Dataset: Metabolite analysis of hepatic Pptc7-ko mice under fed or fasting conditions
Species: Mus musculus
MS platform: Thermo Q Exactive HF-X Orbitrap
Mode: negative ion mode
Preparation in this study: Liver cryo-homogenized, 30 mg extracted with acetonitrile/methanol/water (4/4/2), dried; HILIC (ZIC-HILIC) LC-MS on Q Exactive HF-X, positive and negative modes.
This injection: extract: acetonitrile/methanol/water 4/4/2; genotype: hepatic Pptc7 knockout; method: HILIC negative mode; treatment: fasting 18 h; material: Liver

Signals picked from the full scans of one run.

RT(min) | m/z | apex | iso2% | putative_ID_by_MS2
10.42 | 232.9246 | 2.2e7 | - |
10.43 | 286.0604 | 2.3e7 | 4 | C8H16NO8S-
10.43 | 324.0938 | 8.1e6 | 3 | N-Glycolylneuraminic acid, C11H19NO10 [M-H]-
10.47 | 130.0614 | 3.9e7 | 1 | C4H8N3O2-
10.47 | 145.0135 | 7.7e6 | - | C5H5O5-
10.48 | 246.0983 | 8.1e6 | - | C10H16NO6-
10.49 | 135.0291 | 4.2e7 | 1 | C4H7O5-
10.50 | 202.0717 | 1.7e8 | 1 | C8H12NO5-
10.50 | 207.0142 | 8.2e6 | - | C6H7O8-
10.51 | 194.9054 | 1.4e7 | - |
10.53 | 287.9819 | 2.2e7 | 2 |
10.54 | 82.9532 | 1.7e7 | - |
10.55 | 102.0551 | 1.8e7 | - |
10.55 | 79.9564 | 1.1e7 | - |
10.55 | 100.0759 | 7.3e6 | - |
10.56 | 188.0560 | 1.3e9 | 1 | N-acetyl-dl-glutamic acid, C7H11NO5 [M-H]-
10.56 | 128.0345 | 6.7e7 | 1 | C5H6NO3-
10.56 | 144.0659 | 6.1e7 | - |
10.56 | 403.5558 | 2.8e7 | - |
10.56 | 170.0453 | 2.3e7 | - |
10.56 | 146.0451 | 1.0e7 | - |
10.58 | 125.0170 | 4.4e7 | 4 |
10.58 | 79.9564 | 2.0e7 | - |
10.58 | 228.0810 | 8.1e6 | 5 |
10.59 | 117.0185 | 2.8e8 | 1 |
10.59 | 161.0449 | 7.8e7 | 1 | C6H9O5-
10.59 | 179.0556 | 3.4e7 | 1 |
10.59 | 174.0402 | 3.2e7 | - |
10.59 | 239.0772 | 2.3e7 | 1 | C8H15O8-
10.59 | 98.0061 | 9.2e6 | - |
10.59 | 99.0079 | 7.2e6 | - |
10.61 | 108.0116 | 6.9e7 | 5 |
10.61 | 73.0285 | 1.9e7 | - |
10.61 | 193.0349 | 1.6e7 | - | C6H9O7-
10.62 | 288.1204 | 2.0e8 | 1 |
10.62 | 558.0651 | 6.6e7 | - | C15H22N5O14P2-
10.63 | 147.0291 | 1.6e8 | 1 | C5H7O5-
10.63 | 135.0291 | 1.2e8 | 1 | C4H7O5-
10.63 | 194.9054 | 1.9e7 | - |
10.63 | 207.0143 | 6.8e6 | - |
10.64 | 129.0185 | 2.3e7 | - |
10.64 | 173.0085 | 1.1e7 | - |
10.64 | 273.0383 | 7.0e6 | - |
10.65 | 606.0753 | 2.8e8 | 5 |
10.65 | 302.5337 | 7.5e7 | - |
10.65 | 684.0524 | 9.6e6 | 7 |
10.65 | 628.0569 | 7.4e6 | - |
10.67 | 145.0501 | 1.1e7 | - |
10.68 | 79.9564 | 8.7e6 | - |
10.69 | 305.7278 | 8.0e6 | - |
10.69 | 272.0890 | 4.9e7 | 2 | C10H14N3O6-
10.70 | 306.0767 | 1.2e9 | 4 |
10.70 | 145.0611 | 5.1e8 | 1 | C5H9N2O3-
10.70 | 382.5505 | 3.8e7 | - |
10.70 | 383.0519 | 8.6e6 | - |
10.70 | 613.1608 | 7.7e6 | 9 |
10.70 | 288.0662 | 7.4e6 | 5 |
10.71 | 127.0505 | 2.6e7 | - | C5H7N2O2-
10.71 | 328.0585 | 1.3e7 | 5 |
10.71 | 766.1089 | 7.5e6 | 9 | C21H35N7O16P3S-
10.72 | 156.0295 | 1.7e7 | - |
10.72 | 174.0402 | 1.0e7 | - |
10.73 | 79.9564 | 1.7e7 | - |
10.73 | 218.0667 | 1.1e7 | - | C8H12NO6-
10.75 | 131.0342 | 5.1e7 | 5 |
10.75 | 161.0448 | 4.4e7 | 1 | C6H9O5-
10.77 | 133.0135 | 7.3e8 | 1 | Malic acid, C4H6O5 [M-H]-
10.77 | 115.0028 | 5.0e7 | 1 |
10.78 | 232.9246 | 2.0e7 | - |
10.78 | 535.0378 | 7.5e6 | - | UDP-xylose, C14H22N2O16P2 [M-H]-
10.82 | 351.0572 | 4.5e7 | 3 | C12H15O12-
10.82 | 79.9564 | 8.6e6 | - |
10.83 | 194.9054 | 1.1e7 | - |
10.83 | 131.0454 | 1.1e7 | - |
10.84 | 282.0204 | 1.7e7 | - |
10.84 | 587.0304 | 9.8e6 | 4 |
10.85 | 565.0485 | 2.5e8 | 5 | Uridine diphosphate glucose, C15H24N2O17P2 [M-H]-
10.85 | 74.0237 | 1.4e8 | - |
10.85 | 234.0618 | 9.5e6 | - | C8H12NO7-
10.86 | 146.0451 | 5.8e8 | 1 | C5H9NO4 [M-H]-
10.86 | 102.0551 | 5.7e7 | - |
10.88 | 128.0345 | 4.8e7 | - |
10.88 | 104.0344 | 2.6e7 | - |
10.88 | 177.0399 | 1.4e7 | - | C6H9O6-
10.89 | 132.0294 | 8.4e7 | 1 |
10.89 | 88.0394 | 9.9e6 | - |
10.91 | 540.0545 | 6.3e7 | 4 |
10.91 | 662.1028 | 2.8e7 | 6 |
10.94 | 346.0559 | 1.7e9 | 2 |
10.94 | 693.1197 | 6.9e7 | 5 | C20H27N10O14P2-
10.94 | 428.0588 | 8.0e6 | - |
10.96 | 79.9564 | 2.1e7 | - |
10.97 | 424.0336 | 8.9e7 | 3 |
10.97 | 332.0309 | 5.2e7 | - |
10.97 | 333.0594 | 2.2e7 | - | C9H18O11P-
10.97 | 406.0227 | 1.4e7 | - |
10.97 | 117.0184 | 7.2e6 | - |
10.97 | 665.0693 | 7.1e6 | 8 |
10.98 | 351.0980 | 2.7e7 | 3 |
10.98 | 502.0109 | 1.3e7 | 8 |
